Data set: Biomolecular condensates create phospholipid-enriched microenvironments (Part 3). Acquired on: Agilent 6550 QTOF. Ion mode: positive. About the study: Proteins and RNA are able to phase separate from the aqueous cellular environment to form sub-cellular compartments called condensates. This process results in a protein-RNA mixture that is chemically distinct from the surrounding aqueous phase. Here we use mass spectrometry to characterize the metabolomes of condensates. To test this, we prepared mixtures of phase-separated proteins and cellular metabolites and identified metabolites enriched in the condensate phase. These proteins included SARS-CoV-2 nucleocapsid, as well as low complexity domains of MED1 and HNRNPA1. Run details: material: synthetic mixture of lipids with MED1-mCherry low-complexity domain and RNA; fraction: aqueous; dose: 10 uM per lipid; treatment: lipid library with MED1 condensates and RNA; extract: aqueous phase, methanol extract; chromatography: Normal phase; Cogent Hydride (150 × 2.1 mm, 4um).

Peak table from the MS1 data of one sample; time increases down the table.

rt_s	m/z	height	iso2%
144	512.503	1.9e4	-
144	245.099	1.8e4	-
144	540.534	1.6e4	-
144	559.519	1.5e4	-
144	360.322	1.3e4	-
144	508.544	1.2e4	-
144	407.385	1.2e4	-
144	382.438	1.0e4	-
144	281.195	9.6e3	-
144	703.538	9.3e3	-
144	362.305	8.5e3	-
145	517.472	4.9e4	-
145	196.168	4.8e4	-
145	531.488	4.3e4	-
145	220.167	4.2e4	-
145	88.037	4.1e4	-
145	452.481	3.2e4	-
145	519.487	3.1e4	-
145	208.133	3.0e4	-
145	505.471	2.3e4	-
145	240.145	2.3e4	-
145	480.512	2.2e4	-
145	545.503	2.2e4	-
145	346.345	2.1e4	-
145	131.068	1.9e4	-
145	245.137	1.7e4	-
145	547.518	1.5e4	-
145	229.105	1.5e4	-
145	215.091	1.5e4	-
145	533.502	1.4e4	-
145	334.272	1.4e4	-
145	346.309	1.3e4	-
145	376.338	1.1e4	-
145	252.111	1.1e4	-
145	320.293	1.1e4	-
145	123.052	1.1e4	-
145	498.376	1.0e4	-
145	223.167	1.0e4	-
145	515.456	1.0e4	-
145	388.393	9.8e3	-
145	205.106	9.7e3	-
145	230.114	8.2e3	-
145	309.203	8.1e3	-
146	424.450	4.1e4	-
146	482.383	2.2e4	-
146	318.278	2.0e4	-
146	292.265	1.4e4	-
146	326.228	1.2e4	-
146	173.082	1.2e4	-
146	291.077	1.0e4	-
146	351.324	1.0e4	-
146	334.309	9.8e3	-
146	330.310	9.5e3	-
146	242.181	8.9e3	-
146	204.087	8.7e3	-
146	189.111	8.6e3	-
146	358.297	8.3e3	-
146	347.332	8.2e3	-
146	171.116	7.8e3	-
146	298.201	7.5e3	-
146	200.129	6.8e3	-
147	206.102	3.7e4	-
147	320.257	1.9e4	-
147	267.186	1.5e4	-
147	331.284	1.3e4	-
147	206.152	1.2e4	-
147	306.278	1.2e4	-
147	394.403	1.1e4	-
147	356.351	9.5e3	-
147	322.308	9.1e3	-
147	300.258	8.6e3	-
147	375.337	8.0e3	-
147	346.264	7.7e3	-
147	232.119	7.7e3	-
147	309.283	7.1e3	-
147	201.086	6.7e3	-
148	298.345	4.1e4	-
148	298.309	3.3e4	-
148	304.264	2.8e4	-
148	306.242	2.4e4	-
148	264.232	1.9e4	-
148	288.263	1.7e4	-
148	366.371	1.6e4	-
148	278.248	1.6e4	-
148	342.334	1.1e4	-
148	302.282	1.0e4	-
148	816.640	9.9e3	-
148	354.336	9.0e3	-
148	370.365	9.0e3	-
148	135.010	8.1e3	-
148	398.395	7.7e3	-
148	400.291	7.2e3	-
148	393.057	6.3e3	-
149	270.278	3.5e4	-
149	236.200	2.9e4	-
149	290.248	2.9e4	-
149	255.279	2.8e4	-
149	261.067	2.4e4	-
149	260.235	2.0e4	-
149	224.127	1.6e4	-
